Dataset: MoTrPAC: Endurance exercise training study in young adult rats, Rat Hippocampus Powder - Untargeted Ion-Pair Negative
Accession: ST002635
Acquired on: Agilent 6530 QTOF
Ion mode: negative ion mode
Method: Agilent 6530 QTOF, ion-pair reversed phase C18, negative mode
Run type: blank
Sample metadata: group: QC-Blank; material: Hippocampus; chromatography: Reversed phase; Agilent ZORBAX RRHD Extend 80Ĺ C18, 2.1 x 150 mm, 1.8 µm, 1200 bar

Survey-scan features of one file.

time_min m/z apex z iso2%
1.97 428.932 1.2e3 - -
1.97 860.920 9.6e2 - -
1.97 235.978 8.9e2 - -
1.97 454.893 8.8e2 - -
1.97 810.851 8.6e2 - -
1.97 499.985 8.2e2 - -
1.97 1054.923 7.6e2 - -
1.97 648.852 7.2e2 - -
1.97 390.857 6.9e2 - -
1.98 494.938 1.6e3 - -
1.98 700.917 1.5e3 - -
1.98 772.912 1.4e3 - -
1.98 536.911 1.2e3 - -
1.98 602.963 8.5e2 - -
1.98 814.856 7.8e2 - -
1.98 826.991 7.2e2 - -
1.98 958.895 6.8e2 - -
2.00 698.928 2.0e3 - -
2.00 838.949 1.4e3 - -
2.00 511.947 1.1e3 - -
2.00 436.072 9.1e2 - -
2.00 736.833 8.4e2 - -
2.00 717.959 7.5e2 - -
2.00 477.979 7.4e2 - -
2.00 530.906 7.1e2 - -
2.02 644.989 2.0e3 - -
2.02 693.913 1.6e3 - -
2.02 712.875 1.5e3 - -
2.02 460.907 1.3e3 - -
2.02 874.884 9.9e2 - -
2.02 884.973 9.4e2 - -
2.02 689.909 9.0e2 - -
2.02 872.885 8.7e2 - -
2.02 733.833 7.3e2 - -
2.02 852.897 7.3e2 - -
2.03 802.977 2.0e3 - -
2.03 618.913 1.5e3 - -
2.03 726.845 1.3e3 - -
2.03 654.837 1.2e3 - -
2.03 769.909 1.1e3 - -
2.03 818.928 1.1e3 - -
2.03 730.841 1.1e3 - -
2.03 656.837 9.3e2 - -
2.03 650.850 8.3e2 - -
2.03 628.019 8.1e2 - -
2.03 599.963 7.4e2 - -
2.05 634.887 1.9e3 - -
2.05 550.890 1.8e3 - -
2.05 740.941 1.8e3 - -
2.05 798.956 1.6e3 - -
2.05 652.925 1.4e3 - -
2.05 756.946 1.3e3 - -
2.05 628.875 1.3e3 - -
2.05 622.981 1.2e3 - -
2.05 694.908 1.2e3 - -
2.05 896.932 1.2e3 - -
2.05 960.961 1.1e3 - -
2.05 660.935 1.1e3 - -
2.05 472.863 1.1e3 - -
2.05 662.934 1.0e3 - -
2.05 878.892 9.5e2 - -
2.05 636.970 8.9e2 - -
2.05 797.963 8.8e2 - -
2.05 980.935 8.7e2 - -
2.05 954.946 8.3e2 - -
2.05 563.982 7.7e2 - -
2.05 800.881 7.6e2 - -
2.05 764.957 7.5e2 - -
2.05 754.940 7.4e2 - -
2.06 716.954 2.0e3 - -
2.06 710.879 1.6e3 1 -
2.06 804.972 1.4e3 - -
2.06 814.934 1.4e3 - -
2.06 626.876 1.4e3 - -
2.06 794.881 1.3e3 - -
2.06 450.917 1.3e3 - -
2.06 528.905 1.3e3 - -
2.06 532.977 1.2e3 - -
2.06 550.952 1.2e3 - -
2.06 468.885 1.1e3 - -
2.06 702.928 1.1e3 - -
2.06 538.926 1.0e3 - -
2.06 635.972 1.0e3 - -
2.06 687.908 9.8e2 - -
2.06 478.878 9.3e2 - -
2.06 726.981 9.1e2 - -
2.06 844.966 9.1e2 - -
2.06 490.827 9.1e2 - -
2.06 818.844 8.6e2 - -
2.06 972.919 8.5e2 - -
2.06 568.928 8.2e2 - -
2.06 575.953 7.6e2 - -
2.08 378.904 1.6e3 - -
2.08 690.910 1.5e3 - -
2.08 600.954 1.4e3 - -
2.08 572.835 1.3e3 - -
2.08 678.952 1.3e3 - -
2.08 796.889 1.1e3 - -
2.08 528.899 1.1e3 - -
2.08 798.883 9.1e2 - -
